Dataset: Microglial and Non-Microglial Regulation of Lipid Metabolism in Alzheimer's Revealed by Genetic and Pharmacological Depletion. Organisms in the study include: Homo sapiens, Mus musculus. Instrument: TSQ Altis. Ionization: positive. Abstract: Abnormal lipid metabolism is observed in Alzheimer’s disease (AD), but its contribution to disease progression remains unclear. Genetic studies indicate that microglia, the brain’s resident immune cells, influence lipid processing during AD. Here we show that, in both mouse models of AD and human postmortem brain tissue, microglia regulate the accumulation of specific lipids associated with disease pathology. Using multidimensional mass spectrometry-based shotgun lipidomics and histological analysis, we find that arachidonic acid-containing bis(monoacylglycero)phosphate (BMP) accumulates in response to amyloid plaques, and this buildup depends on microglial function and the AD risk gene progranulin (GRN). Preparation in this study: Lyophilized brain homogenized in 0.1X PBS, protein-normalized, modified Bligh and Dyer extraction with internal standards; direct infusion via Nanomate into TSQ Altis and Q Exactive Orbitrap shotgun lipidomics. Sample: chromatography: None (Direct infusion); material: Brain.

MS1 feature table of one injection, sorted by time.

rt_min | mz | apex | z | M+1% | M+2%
5.36 | 658.9 | 2.0e5 | - | - | -
5.36 | 831.1 | 1.6e5 | - | - | -
5.36 | 644.5 | 1.5e5 | - | - | -
5.36 | 936.8 | 1.5e5 | - | - | -
5.36 | 857.9 | 1.0e5 | - | - | -
5.36 | 871.9 | 9.5e4 | - | - | -
5.38 | 612.5 | 2.3e5 | - | - | -
5.38 | 751.2 | 2.2e5 | - | - | -
5.38 | 991.4 | 1.6e5 | - | - | -
5.38 | 919.1 | 1.1e5 | - | - | -
5.38 | 821.0 | 9.9e4 | - | - | -
5.39 | 719.7 | 3.2e5 | - | - | -
5.39 | 747.4 | 3.1e5 | - | - | -
5.39 | 718.0 | 3.1e5 | - | - | -
5.39 | 746.2 | 2.7e5 | - | - | -
5.39 | 860.4 | 2.3e5 | - | - | -
5.39 | 939.4 | 1.9e5 | - | - | -
5.39 | 958.6 | 1.8e5 | - | - | -
5.39 | 968.2 | 1.7e5 | - | - | -
5.39 | 988.3 | 1.7e5 | - | - | -
5.39 | 973.2 | 1.7e5 | - | - | -
5.39 | 714.7 | 1.4e5 | - | - | -
5.39 | 997.0 | 1.4e5 | - | - | -
5.40 | 779.3 | 3.0e5 | - | - | -
5.40 | 893.7 | 2.7e5 | - | - | -
5.40 | 721.6 | 2.1e5 | - | - | -
5.40 | 902.0 | 1.8e5 | - | - | -
5.40 | 661.7 | 1.6e5 | - | - | -
5.40 | 881.9 | 1.5e5 | - | - | -
5.40 | 990.0 | 1.5e5 | - | - | -
5.42 | 921.7 | 3.0e5 | - | - | -
5.42 | 709.6 | 2.4e5 | - | - | -
5.42 | 910.9 | 2.3e5 | 1 | 80 | -
5.42 | 993.0 | 2.2e5 | - | - | -
5.42 | 991.6 | 2.1e5 | - | - | -
5.42 | 909.1 | 1.8e5 | - | - | -
5.42 | 902.9 | 1.7e5 | - | - | -
5.42 | 900.2 | 1.6e5 | - | - | -
5.42 | 969.5 | 1.6e5 | - | - | -
5.43 | 896.2 | 2.7e5 | - | - | -
5.43 | 705.0 | 2.0e5 | - | - | -
5.43 | 866.7 | 1.8e5 | - | - | -
5.43 | 869.8 | 1.6e5 | - | - | -
5.43 | 934.9 | 1.6e5 | - | - | -
5.43 | 698.8 | 1.3e5 | - | - | -
5.43 | 843.0 | 1.2e5 | - | - | -
5.44 | 633.3 | 3.1e5 | - | - | -
5.44 | 617.4 | 3.0e5 | - | - | -
5.44 | 750.4 | 2.9e5 | - | - | -
5.44 | 826.1 | 2.4e5 | - | - | -
5.44 | 875.3 | 1.8e5 | - | - | -
5.44 | 925.0 | 1.8e5 | - | - | -
5.44 | 727.0 | 1.7e5 | - | - | -
5.44 | 917.1 | 1.6e5 | - | - | -
5.44 | 951.9 | 1.5e5 | - | - | -
5.44 | 828.1 | 1.2e5 | - | - | -
5.46 | 634.4 | 2.7e5 | - | - | -
5.46 | 628.1 | 2.1e5 | - | - | -
5.46 | 857.2 | 1.8e5 | - | - | -
5.46 | 748.0 | 1.7e5 | - | - | -
5.46 | 963.5 | 1.6e5 | - | - | -
5.46 | 955.7 | 1.4e5 | - | - | -
5.47 | 602.3 | 3.1e5 | - | - | -
5.47 | 912.4 | 2.9e5 | - | - | -
5.47 | 631.7 | 2.4e5 | - | - | -
5.47 | 661.2 | 2.1e5 | - | - | -
5.47 | 706.2 | 2.0e5 | - | - | -
5.47 | 906.6 | 1.8e5 | - | - | -
5.47 | 876.2 | 1.7e5 | - | - | -
5.47 | 883.2 | 1.5e5 | - | - | -
5.48 | 672.5 | 2.1e5 | - | - | -
5.48 | 614.0 | 2.0e5 | - | - | -
5.48 | 870.7 | 1.7e5 | - | - | -
5.48 | 856.0 | 1.7e5 | - | - | -
5.48 | 942.1 | 1.5e5 | - | - | -
5.48 | 923.3 | 1.5e5 | - | - | -
5.50 | 752.8 | 2.9e5 | - | - | -
5.50 | 667.1 | 2.7e5 | - | - | -
5.50 | 746.6 | 2.6e5 | - | - | -
5.50 | 648.3 | 2.4e5 | - | - | -
5.50 | 689.9 | 2.4e5 | - | - | -
5.50 | 715.9 | 2.1e5 | - | - | -
5.50 | 748.8 | 2.1e5 | - | - | -
5.50 | 862.9 | 2.0e5 | 1 | 79 | -
5.50 | 847.7 | 1.8e5 | - | - | -
5.50 | 884.9 | 1.7e5 | - | - | -
5.50 | 982.0 | 1.4e5 | - | - | -
5.51 | 685.2 | 2.7e5 | - | - | -
5.51 | 604.8 | 2.6e5 | - | - | -
5.51 | 678.4 | 2.1e5 | - | - | -
5.51 | 888.2 | 2.1e5 | - | - | -
5.51 | 657.6 | 2.0e5 | - | - | -
5.51 | 915.3 | 2.0e5 | - | - | -
5.51 | 714.6 | 2.0e5 | - | - | -
5.51 | 844.9 | 1.6e5 | - | - | -
5.51 | 614.8 | 1.4e5 | - | - | -
5.52 | 866.4 | 3.0e5 | 1 | 73 | -
5.52 | 668.5 | 2.4e5 | - | - | -
5.52 | 916.4 | 2.1e5 | - | - | -
5.52 | 985.4 | 1.9e5 | - | - | -
5.52 | 987.3 | 1.6e5 | 1 | 98 | -
5.52 | 994.8 | 1.4e5 | - | - | -
5.52 | 950.8 | 1.4e5 | - | - | -
5.54 | 622.6 | 3.2e5 | - | - | -
5.54 | 938.0 | 1.9e5 | - | - | -
5.54 | 759.2 | 1.8e5 | - | - | -
5.54 | 806.9 | 1.7e5 | - | - | -
5.54 | 979.8 | 1.7e5 | - | - | -
5.54 | 935.9 | 1.7e5 | - | - | -
5.54 | 983.4 | 1.7e5 | - | - | -
5.54 | 877.8 | 1.6e5 | - | - | -
5.54 | 906.3 | 1.6e5 | - | - | -
5.54 | 886.1 | 1.6e5 | - | - | -
5.54 | 964.7 | 1.4e5 | - | - | -
5.55 | 732.5 | 2.5e5 | - | - | -
5.55 | 747.6 | 2.3e5 | - | - | -
5.55 | 856.7 | 2.0e5 | - | - | -
5.55 | 717.6 | 1.8e5 | - | - | -
5.55 | 962.1 | 1.6e5 | 1 | 90 | -
5.55 | 993.9 | 1.2e5 | - | - | -
5.55 | 922.8 | 1.2e5 | - | - | -
5.56 | 611.7 | 3.2e5 | - | - | -
5.56 | 688.9 | 2.2e5 | - | - | -
5.56 | 917.9 | 2.0e5 | - | - | -
5.56 | 992.4 | 1.6e5 | 1 | 78 | -
5.58 | 628.4 | 2.7e5 | - | - | -
5.58 | 784.7 | 2.7e5 | - | - | -
5.58 | 663.7 | 2.3e5 | - | - | -
5.58 | 851.9 | 2.0e5 | - | - | -
5.58 | 958.9 | 1.4e5 | - | - | -
5.59 | 659.2 | 2.7e5 | - | - | -
5.59 | 821.1 | 2.5e5 | - | - | -
5.59 | 889.1 | 1.9e5 | - | - | -
5.59 | 928.1 | 1.8e5 | - | - | -
5.59 | 898.9 | 1.8e5 | - | - | -
5.59 | 843.0 | 1.6e5 | - | - | -
5.59 | 922.1 | 1.5e5 | - | - | -
5.59 | 914.1 | 1.4e5 | - | - | -
5.60 | 808.3 | 2.8e5 | - | - | -
5.60 | 666.3 | 2.4e5 | - | - | -
5.60 | 673.0 | 2.3e5 | - | - | -
5.60 | 720.7 | 2.0e5 | - | - | -
5.60 | 727.9 | 1.9e5 | - | - | -
5.60 | 953.5 | 1.7e5 | - | - | -
5.60 | 979.0 | 1.3e5 | - | - | -
5.62 | 757.6 | 2.2e5 | - | - | -
5.62 | 803.1 | 1.9e5 | - | - | -
5.62 | 989.6 | 1.5e5 | - | - | -
5.62 | 995.3 | 1.3e5 | - | - | -
5.62 | 965.1 | 1.3e5 | - | - | -
5.63 | 733.0 | 2.7e5 | - | - | -
5.63 | 926.4 | 2.6e5 | - | - | -
5.63 | 640.7 | 2.6e5 | - | - | -
5.63 | 644.9 | 2.3e5 | - | - | -
5.63 | 633.0 | 2.1e5 | - | - | -
5.63 | 688.1 | 2.0e5 | - | - | -
5.63 | 716.7 | 2.0e5 | - | - | -
5.63 | 654.9 | 1.9e5 | - | - | -
5.63 | 718.2 | 1.9e5 | - | - | -
5.63 | 891.8 | 1.7e5 | - | - | -
5.64 | 634.5 | 2.6e5 | - | - | -
5.64 | 619.5 | 2.6e5 | - | - | -
5.64 | 728.5 | 2.5e5 | - | - | -
5.64 | 647.6 | 2.2e5 | - | - | -
5.64 | 948.9 | 2.2e5 | - | - | -
5.64 | 684.9 | 2.2e5 | - | - | -
5.64 | 646.9 | 2.2e5 | - | - | -
5.64 | 996.7 | 1.8e5 | - | - | -
5.64 | 976.2 | 1.5e5 | - | - | -
5.66 | 755.0 | 2.5e5 | 1 | 65 | -
5.66 | 937.1 | 2.4e5 | - | - | -
5.66 | 986.4 | 2.2e5 | - | - | -
5.66 | 989.3 | 1.3e5 | - | - | -
5.67 | 698.3 | 3.2e5 | - | - | -
5.67 | 627.5 | 2.4e5 | - | - | -
5.67 | 992.1 | 2.4e5 | - | - | -
5.67 | 865.0 | 1.7e5 | 1 | 85 | -
5.67 | 994.4 | 1.6e5 | - | - | -
5.67 | 884.0 | 1.4e5 | - | - | -
5.68 | 611.0 | 2.8e5 | - | - | -
5.68 | 919.0 | 2.5e5 | - | - | -
5.68 | 643.0 | 2.4e5 | - | - | -
5.68 | 745.1 | 2.4e5 | - | - | -
5.68 | 961.6 | 2.3e5 | 1 | 73 | -
5.68 | 707.8 | 2.3e5 | - | - | -
5.68 | 869.3 | 2.3e5 | - | - | -
5.68 | 646.1 | 2.1e5 | - | - | -
5.68 | 882.5 | 2.1e5 | - | - | -
5.68 | 886.9 | 1.6e5 | - | - | -
5.68 | 718.6 | 1.6e5 | - | - | -
5.70 | 819.8 | 2.4e5 | - | - | -
5.70 | 918.6 | 2.3e5 | - | - | -
5.70 | 622.8 | 2.2e5 | - | - | -
5.70 | 621.8 | 2.1e5 | - | - | -
5.70 | 879.3 | 1.9e5 | - | - | -
5.70 | 667.7 | 1.8e5 | - | - | -
5.70 | 831.8 | 1.7e5 | - | - | -
5.70 | 907.0 | 1.7e5 | - | - | -
5.70 | 963.5 | 1.5e5 | - | - | -
5.70 | 912.7 | 1.4e5 | - | - | -
